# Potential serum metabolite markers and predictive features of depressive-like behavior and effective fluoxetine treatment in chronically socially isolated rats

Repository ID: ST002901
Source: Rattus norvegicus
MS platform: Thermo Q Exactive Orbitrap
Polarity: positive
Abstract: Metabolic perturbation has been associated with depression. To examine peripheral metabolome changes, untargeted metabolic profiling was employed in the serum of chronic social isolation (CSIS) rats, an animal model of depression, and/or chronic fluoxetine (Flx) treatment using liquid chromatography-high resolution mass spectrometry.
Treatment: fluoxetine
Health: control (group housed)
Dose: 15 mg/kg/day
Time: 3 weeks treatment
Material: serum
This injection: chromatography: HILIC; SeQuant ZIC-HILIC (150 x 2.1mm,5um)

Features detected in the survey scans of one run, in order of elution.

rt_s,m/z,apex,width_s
314,269.074,4.5e4,16
314,132.011,4.1e4,40
314,142.086,3.4e4,50
314,125.071,3.0e4,76
314,148.036,2.5e4,36
314,285.084,2.3e4,13
314,136.021,2.2e4,36
314,319.138,2.2e4,40
314,204.086,2.0e4,39
314,166.122,2.0e4,33
314,178.086,2.0e4,46
314,99.063,2.0e4,69
314,208.169,2.0e4,16
314,89.071,1.9e4,43
314,277.200,1.8e4,16
318,211.069,1.1e6,16
318,152.050,7.1e5,92
318,137.107,5.9e5,23
318,124.112,4.9e5,20
318,269.110,4.4e5,20
318,206.084,3.5e5,36
318,138.091,1.2e5,33
318,188.128,1.1e5,23
318,228.195,8.7e4,59
318,271.128,8.2e4,27
318,560.430,7.7e4,23
318,131.016,7.4e4,76
318,169.097,7.4e4,23
318,210.091,6.2e4,36
318,182.081,3.7e4,36
318,338.341,3.6e4,56
318,227.043,3.5e4,20
318,143.081,3.4e4,20
318,453.204,3.2e4,13
318,252.107,3.0e4,43
318,123.080,2.9e4,72
318,85.011,2.7e4,99
318,154.086,2.2e4,13
318,412.162,1.8e4,13
321,377.145,1.4e6,20
321,253.118,1.7e5,27
321,399.126,1.0e5,17
321,156.065,7.5e4,20
321,274.164,2.1e4,17
324,183.068,6.0e5,17
324,158.117,3.0e5,17
324,168.123,2.2e4,39
327,88.039,5.6e5,95
327,512.467,2.7e5,17
327,510.451,2.1e5,13
327,196.169,1.7e5,17
327,142.122,1.6e5,20
327,267.058,1.4e5,17
327,582.290,1.2e5,17
327,254.111,1.1e5,23
327,557.138,9.6e4,17
327,160.133,7.5e4,17
327,296.043,7.3e4,17
327,234.206,6.7e4,13
327,165.058,6.0e4,17
327,550.391,5.4e4,20
327,395.144,5.2e4,33
327,207.112,4.9e4,27
327,223.144,4.0e4,17
327,374.191,3.4e4,30
327,508.083,2.8e4,13
327,199.060,2.6e4,13
327,887.559,2.3e4,23
327,628.536,2.2e4,20
331,245.076,1.2e6,17
331,215.102,8.1e5,20
331,281.106,5.9e5,17
331,329.127,5.5e5,20
331,225.006,3.7e5,20
331,200.164,3.5e5,36
331,173.092,3.4e5,17
331,489.145,3.3e5,13
331,86.060,2.6e5,215
331,242.032,2.5e5,20
331,503.128,1.2e5,17
331,246.242,1.1e5,23
331,262.103,7.9e4,13
331,154.061,7.8e4,17
331,484.435,7.6e4,13
331,559.174,6.7e4,13
331,293.112,5.6e4,13
331,486.101,5.5e4,13
331,191.045,5.3e4,23
331,133.076,4.6e4,20
331,258.206,4.2e4,27
331,511.128,4.2e4,17
331,256.109,4.2e4,17
331,197.092,3.7e4,17
331,259.059,3.5e4,17
331,165.091,3.5e4,17
331,479.220,3.3e4,23
331,172.042,3.3e4,26
331,189.123,3.1e4,20
331,100.021,3.1e4,36
331,230.012,3.0e4,13
331,136.112,2.8e4,102
331,202.107,2.6e4,27
331,210.148,2.4e4,46
331,219.112,2.2e4,17
331,192.032,2.0e4,20
331,224.058,1.9e4,17
331,179.118,1.9e4,40
331,139.086,1.8e4,46
334,180.065,3.7e5,17
334,145.049,2.7e5,20
334,128.070,2.5e5,23
334,127.086,2.2e5,20
334,394.170,9.7e4,16
334,202.053,9.4e4,16
334,482.419,3.8e4,13
334,71.013,3.2e4,135
334,229.097,2.4e4,13
337,448.341,1.3e6,17
337,84.057,5.4e5,40
337,585.269,3.2e5,16
337,126.022,2.4e5,20
337,170.117,1.8e5,56
337,208.064,1.6e5,30
337,182.048,1.6e5,17
337,456.404,1.3e5,17
337,766.310,7.5e4,13
337,222.185,7.1e4,13
337,216.195,6.6e4,17
337,144.044,6.4e4,17
337,240.195,5.5e4,17
337,257.112,4.8e4,33
337,204.030,4.4e4,13
337,426.117,4.2e4,13
337,263.087,4.1e4,17
337,199.074,4.1e4,13
337,226.180,3.8e4,20
337,294.126,3.1e4,13
337,297.137,3.0e4,23
341,233.113,5.1e5,23
341,111.091,3.6e5,20
341,98.060,2.8e5,112
341,454.388,2.7e5,17
341,450.358,1.1e5,20
341,250.037,1.0e5,20
341,263.993,6.6e4,20
341,498.323,6.2e4,17
341,184.037,6.2e4,20
341,283.037,6.2e4,16
341,83.080,5.5e4,59
341,280.048,5.0e4,20
341,293.222,4.4e4,17
341,332.112,4.1e4,26
341,100.039,4.0e4,142
341,294.226,3.0e4,119
341,134.026,2.9e4,43
341,92.037,2.5e4,43
341,538.279,2.4e4,13
341,119.060,2.1e4,56
344,123.091,7.3e5,17
344,163.086,5.3e5,13
344,452.372,3.1e5,16
344,177.138,2.6e5,13
344,146.060,1.2e5,13
344,379.167,6.7e4,13
344,516.298,6.6e4,20
344,442.388,5.2e4,13
344,152.107,4.6e4,33
344,81.047,4.3e4,53
344,440.372,4.2e4,23
344,83.044,2.4e4,63
344,101.107,2.1e4,13
347,210.076,1.3e6,26
347,85.027,7.3e4,20
347,292.120,4.6e4,23
347,85.026,3.9e4,36
347,498.287,3.4e4,23
347,79.990,3.4e4,33
347,809.441,3.3e4,17
347,89.042,3.3e4,30
347,96.057,3.1e4,23
347,139.111,2.8e4,46
347,196.133,2.5e4,66
347,159.124,1.9e4,36
347,60.080,1.8e4,13
351,191.077,1.2e6,17
351,338.165,1.1e6,17
351,414.357,6.0e5,13
351,213.059,4.3e5,13
351,84.081,3.5e5,79
351,533.324,3.4e5,20
351,310.130,2.5e5,26
351,350.120,2.0e5,20
351,208.096,2.0e5,17
351,412.341,1.6e5,13
351,148.071,1.4e5,17
351,162.091,1.0e5,17
351,480.277,9.5e4,20
351,337.162,9.5e4,17
351,129.104,8.7e4,17
351,83.051,8.0e4,23
351,139.123,5.5e4,17
351,253.154,5.5e4,13
351,175.071,4.6e4,23
351,151.096,4.5e4,105
351,158.096,3.7e4,172
351,114.128,3.3e4,13
351,103.054,2.9e4,13
351,112.075,2.6e4,66
354,422.325,3.6e5,17
354,127.050,3.4e5,20
354,83.057,2.8e5,46
354,118.122,1.6e5,17
354,144.080,7.2e4,23
354,82.042,5.4e4,185
354,209.128,4.7e4,17
354,91.950,2.9e4,36
354,178.122,2.7e4,76
354,80.037,2.7e4,125
354,95.056,2.4e4,30
354,344.227,2.1e4,46
354,177.066,2.0e4,23
357,396.310,8.2e5,13
357,386.325,4.8e5,13
357,531.308,4.3e5,13
357,147.091,3.6e5,13
357,514.282,3.1e5,13
357,394.294,2.5e5,20
357,63.274,1.4e5,13
357,350.231,1.2e5,13
357,135.091,1.0e5,46
357,384.310,6.3e4,16
360,271.092,1.4e6,17
360,74.096,6.9e5,132
360,83.058,6.8e5,56
360,108.068,4.1e5,224
360,102.128,3.0e5,76
360,185.071,2.4e5,17
360,181.079,2.0e5,17
360,154.122,1.8e5,13
360,158.154,1.5e5,23
360,146.117,1.4e5,13
360,282.206,1.3e5,13
360,238.111,1.1e5,80
360,83.052,1.0e5,30
360,270.205,9.4e4,20
360,807.427,9.0e4,10
360,626.476,8.5e4,13
360,238.074,7.1e4,27
360,181.133,5.5e4,23
360,168.123,4.5e4,36
360,67.029,4.5e4,76
360,168.138,4.4e4,36
360,119.126,3.6e4,13
360,309.126,3.4e4,60
360,183.010,3.4e4,36
360,199.180,3.0e4,125
360,285.334,2.6e4,56
360,115.075,2.2e4,17
364,219.174,1.5e6,13
364,368.278,1.1e6,13
364,130.050,4.3e5,20
364,492.185,2.5e5,13
364,308.221,2.3e5,13
364,184.060,2.0e5,23
364,139.050,1.7e5,20
364,140.034,7.6e4,20
364,202.071,7.3e4,17
364,512.244,7.3e4,13
364,294.176,6.2e4,30
364,131.089,4.3e4,30
364,222.149,2.3e4,33
364,124.058,2.1e4,33
367,301.171,1.6e6,17
367,276.143,1.4e6,17
367,174.112,7.9e5,17
367,316.136,6.3e5,20
367,128.107,5.7e5,17
367,258.133,2.8e5,17
367,358.294,2.6e5,13
367,230.138,1.8e5,23
367,156.065,1.4e5,13
367,73.537,1.0e5,20
367,248.148,7.6e4,23
367,283.161,6.3e4,23
367,167.118,5.8e4,23
367,356.278,5.7e4,13
367,641.219,4.2e4,13
367,323.152,3.8e4,17
367,130.122,3.5e4,17
367,212.128,3.1e4,40
367,880.586,2.3e4,30
370,113.107,6.4e5,17
370,150.091,5.3e5,27
370,202.143,1.9e5,17
370,325.052,1.7e5,20
370,168.102,1.3e5,17
370,274.110,1.1e5,17
370,83.055,1.1e5,17
370,180.138,7.5e4,20
370,244.190,5.9e4,17
370,300.167,5.7e4,20
370,320.152,5.5e4,13
370,198.112,5.2e4,23
370,228.159,4.8e4,36
370,181.129,3.4e4,33
370,117.074,3.1e4,102
370,366.262,3.0e4,17
370,139.086,1.8e4,20
374,132.102,1.7e6,30
374,221.036,5.8e5,17
374,303.070,5.6e5,23
374,342.263,4.3e5,13
374,127.039,2.4e5,27
374,365.191,1.4e5,13
374,195.038,1.1e5,13
374,290.123,1.1e5,20
374,194.044,5.5e4,13
374,186.067,5.0e4,23
374,115.054,4.4e4,20
374,145.060,3.3e4,43
374,109.071,3.2e4,129
374,394.079,3.0e4,17
374,300.201,2.0e4,36
377,176.128,1.1e6,17
377,156.138,4.1e5,17
377,373.110,1.8e5,13
377,258.206,1.4e5,23
377,330.263,5.5e4,13
377,467.300,3.8e4,20
377,274.201,3.1e4,20
377,125.071,2.3e4,20
380,174.149,1.8e5,20
380,368.154,1.7e5,30
380,96.044,6.8e4,20
380,130.061,6.5e4,63
380,98.096,3.7e4,23
384,316.247,1.4e6,13
384,116.107,9.4e5,17
384,124.087,1.6e5,17
384,348.121,1.5e5,13
384,193.059,8.7e4,13
384,176.037,6.8e4,33
384,740.520,4.4e4,20
387,314.232,1.5e6,13
387,211.069,1.0e6,17
387,398.053,5.7e5,13
387,125.107,4.6e5,20
387,191.062,3.4e5,13
387,160.097,2.7e5,13
387,141.010,2.4e5,13
387,151.123,1.3e5,17
387,108.081,1.1e5,23
387,192.102,9.2e4,13
387,143.007,7.3e4,10
387,230.175,7.0e4,37
387,171.138,5.5e4,129
387,690.504,5.4e4,27
387,110.060,5.1e4,40
387,63.522,4.0e4,17
387,154.086,2.7e4,20
390,480.277,1.2e6,13
390,516.298,7.7e5,13
390,158.154,6.1e5,17
390,210.087,3.0e5,23
390,186.185,1.2e5,17
390,172.133,1.0e5,23
390,256.100,8.7e4,13
390,160.060,3.9e4,17
390,238.082,3.0e4,33
394,242.174,1.5e6,10
394,128.107,1.0e6,17
394,436.159,9.5e5,13
394,358.185,4.6e5,13
394,193.041,4.5e5,13
394,342.336,3.4e5,40
394,97.076,3.1e5,13
394,157.061,2.2e5,10
394,236.083,1.7e5,40
394,458.167,1.4e5,13
394,370.367,1.4e5,43
394,111.055,9.8e4,23
394,134.096,9.0e4,23
394,390.336,8.7e4,43
394,188.070,8.4e4,20
394,368.351,8.3e4,40
394,61.041,6.8e4,63
394,196.097,6.4e4,20
394,120.065,4.9e4,30
394,212.149,4.1e4,109
394,239.148,4.1e4,159
394,367.339,4.0e4,87
394,60.056,3.8e4,33
394,142.086,3.7e4,40
394,154.050,3.6e4,23
394,143.118,3.0e4,40
397,177.046,1.4e6,17
397,219.097,1.2e6,20
397,205.041,9.7e5,17
397,125.015,8.6e5,33
397,151.031,6.8e5,20
